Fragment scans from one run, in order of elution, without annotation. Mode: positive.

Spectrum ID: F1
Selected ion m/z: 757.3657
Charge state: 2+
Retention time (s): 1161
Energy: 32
m/z | Rel. Int.
----- | -----
184.0730 | 27.05
291.8044 | 12.02
302.7878 | 14.60
307.8045 | 10.64
372.7193 | 12.48
374.7305 | 17.37
405.8771 | 16.88
435.9244 | 15.72
439.9127 | 36.74
453.9280 | 17.04
584.9040 | 15.75
594.9005 | 29.03
596.9019 | 32.23
597.8914 | 16.36
598.8895 | 100.00
599.8916 | 26.34
612.9086 | 48.97
743.8678 | 15.16
758.8834 | 13.49
771.8702 | 10.76
916.8242 | 33.47
917.8281 | 15.53
//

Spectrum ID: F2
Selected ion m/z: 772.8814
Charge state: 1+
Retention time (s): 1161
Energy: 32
m/z | Rel. Int.
----- | -----
55.9338 | 5.17
67.8890 | 5.03
86.0962 | 12.08
124.9996 | 8.36
184.0733 | 100.00
439.9163 | 8.92
//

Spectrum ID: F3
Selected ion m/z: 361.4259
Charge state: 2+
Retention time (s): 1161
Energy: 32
m/z | Rel. Int.
----- | -----
51.1043 | 16.75
59.7931 | 16.11
72.9372 | 18.99
80.9483 | 63.21
82.9455 | 17.67
90.9770 | 54.36
186.9846 | 69.87
206.8666 | 22.66
208.8841 | 37.42
224.8745 | 17.11
245.0528 | 30.13
312.9740 | 34.13
314.8971 | 31.76
328.3999 | 31.14
328.9106 | 22.52
329.1959 | 38.09
332.9043 | 59.25
340.4014 | 26.31
342.9949 | 33.32
346.9268 | 100.00
347.9339 | 25.71
349.4097 | 54.60
//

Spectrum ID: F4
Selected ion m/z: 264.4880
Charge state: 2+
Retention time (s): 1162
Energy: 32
m/z | Rel. Int.
----- | -----
74.9375 | 5.68
96.9377 | 11.30
114.9479 | 4.56
128.9637 | 8.76
146.9745 | 19.26
209.8769 | 6.49
210.8776 | 5.86
218.4471 | 7.12
220.4438 | 23.36
220.9458 | 9.05
227.4515 | 100.00
227.9516 | 34.25
229.4479 | 12.68
234.4594 | 48.10
234.9596 | 16.32
236.4567 | 39.31
236.9567 | 12.62
241.8598 | 5.43
243.4652 | 15.87
243.9645 | 6.72
271.9091 | 5.49
289.9176 | 15.70
//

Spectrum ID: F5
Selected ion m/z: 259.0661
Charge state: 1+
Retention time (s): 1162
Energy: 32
m/z | Rel. Int.
----- | -----
51.9403 | 5.43
67.9351 | 7.74
80.9478 | 5.10
102.9481 | 3.59
167.0190 | 9.00
170.1184 | 4.17
183.0153 | 5.57
185.0299 | 28.00
197.0305 | 13.68
201.0239 | 6.34
201.8649 | 11.16
203.8826 | 4.85
212.9737 | 4.40
213.0248 | 4.96
215.0401 | 100.00
218.8676 | 25.32
219.8752 | 21.17
220.8824 | 8.29
227.0520 | 9.11
231.0401 | 3.51
245.0504 | 98.73
245.1083 | 3.62
//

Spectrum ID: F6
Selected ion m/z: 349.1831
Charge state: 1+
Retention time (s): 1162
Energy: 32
m/z | Rel. Int.
----- | -----
64.9774 | 0.84
80.9484 | 1.89
82.9437 | 0.85
102.9476 | 0.79
139.0153 | 1.97
182.8705 | 0.77
199.8706 | 1.37
200.8782 | 5.88
201.8855 | 1.10
216.8734 | 4.94
218.8904 | 6.13
232.8992 | 0.80
272.9811 | 8.07
284.9381 | 0.75
302.8167 | 1.19
302.9467 | 6.68
320.9596 | 8.46
321.9638 | 0.91
349.1825 | 100.00
//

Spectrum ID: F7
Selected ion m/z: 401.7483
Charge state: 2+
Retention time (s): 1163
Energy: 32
m/z | Rel. Int.
----- | -----
57.0704 | 67.53
65.3870 | 23.44
71.0857 | 55.32
80.9479 | 42.50
81.0694 | 27.29
83.0863 | 29.57
85.1009 | 49.56
95.0855 | 37.33
97.1016 | 30.98
109.1016 | 25.83
135.1182 | 22.85
185.0114 | 26.15
213.9532 | 47.80
215.9588 | 50.24
216.9546 | 85.45
254.1347 | 22.89
271.9856 | 64.75
272.9821 | 28.59
283.2643 | 100.00
312.2985 | 68.36
536.2332 | 26.86
538.2473 | 25.98
//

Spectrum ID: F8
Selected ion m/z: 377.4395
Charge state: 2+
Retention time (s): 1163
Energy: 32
m/z | Rel. Int.
----- | -----
80.9478 | 11.54
90.9764 | 8.35
202.8718 | 10.22
278.9422 | 13.04
296.9518 | 20.57
302.7987 | 8.81
312.3721 | 8.87
316.9548 | 10.76
321.3750 | 12.56
328.4012 | 14.75
331.3969 | 10.65
337.4101 | 8.45
340.4012 | 30.30
340.9010 | 17.09
347.4082 | 9.76
348.9125 | 11.15
349.4079 | 100.00
349.9085 | 51.27
356.4160 | 21.15
356.9160 | 11.48
358.4150 | 23.71
358.9106 | 11.61
//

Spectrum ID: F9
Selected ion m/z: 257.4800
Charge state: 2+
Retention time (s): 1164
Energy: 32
m/z | Rel. Int.
----- | -----
67.9352 | 10.66
80.9476 | 23.12
125.0265 | 33.11
166.9462 | 13.13
180.9609 | 76.71
182.9429 | 10.25
194.9772 | 40.09
196.9565 | 72.22
197.9587 | 12.67
199.8755 | 8.67
200.8970 | 7.93
202.8851 | 41.97
203.8820 | 14.32
210.9717 | 100.00
214.9653 | 11.55
217.8820 | 23.50
218.8812 | 33.23
219.8816 | 17.26
224.9856 | 28.66
227.4529 | 13.98
236.4594 | 8.81
242.9990 | 17.18
//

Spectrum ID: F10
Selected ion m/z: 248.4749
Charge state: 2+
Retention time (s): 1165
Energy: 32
m/z | Rel. Int.
----- | -----
96.9374 | 15.75
99.0440 | 13.43
115.0755 | 14.09
128.9640 | 12.51
146.9747 | 27.84
147.9910 | 28.48
159.0653 | 41.00
186.0061 | 14.76
188.0220 | 51.26
189.0060 | 18.01
217.0108 | 16.43
220.4445 | 41.72
220.9439 | 11.99
227.4526 | 100.00
227.9546 | 33.38
229.4501 | 20.52
233.1545 | 20.88
234.0271 | 29.67
235.0219 | 11.47
236.4566 | 40.58
236.9579 | 16.06
289.9188 | 26.08
//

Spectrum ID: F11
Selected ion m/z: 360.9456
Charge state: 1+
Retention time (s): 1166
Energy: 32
m/z | Rel. Int.
----- | -----
72.9367 | 38.88
80.9482 | 83.12
88.0764 | 24.61
90.9767 | 53.28
186.9845 | 67.15
190.8740 | 32.43
206.8698 | 51.44
208.8835 | 50.17
245.0518 | 55.32
268.2981 | 23.78
270.0055 | 22.56
312.9785 | 38.98
314.8943 | 31.90
321.3754 | 26.37
328.4004 | 40.96
329.1920 | 31.36
332.9002 | 83.79
342.9944 | 52.81
346.9311 | 100.00
348.4046 | 28.00
349.4115 | 47.89
352.7021 | 27.75
//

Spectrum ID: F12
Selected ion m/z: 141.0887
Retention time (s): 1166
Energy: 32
m/z | Rel. Int.
----- | -----
64.9357 | 6.28
79.0136 | 5.46
80.9455 | 10.23
82.9462 | 3.85
95.0080 | 17.50
96.9627 | 8.46
97.9331 | 5.46
98.9413 | 6.88
98.9555 | 3.73
110.9411 | 12.34
112.9569 | 7.50
113.0191 | 63.67
114.0921 | 4.91
116.9667 | 8.84
125.0393 | 3.29
126.9364 | 4.25
127.0154 | 21.34
127.0350 | 100.00
130.9827 | 8.96
131.9553 | 3.21
//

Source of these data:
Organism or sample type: Homo sapiens
Acquired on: Thermo Q Exactive HF-X Orbitrap
Preparation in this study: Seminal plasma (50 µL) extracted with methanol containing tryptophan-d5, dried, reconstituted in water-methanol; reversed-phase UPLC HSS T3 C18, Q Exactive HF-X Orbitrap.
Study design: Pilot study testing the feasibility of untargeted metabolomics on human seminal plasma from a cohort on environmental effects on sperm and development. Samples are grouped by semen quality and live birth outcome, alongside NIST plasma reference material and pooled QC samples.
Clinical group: low semen quality
Material: seminal plasma
Birth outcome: Not-live birth
Project: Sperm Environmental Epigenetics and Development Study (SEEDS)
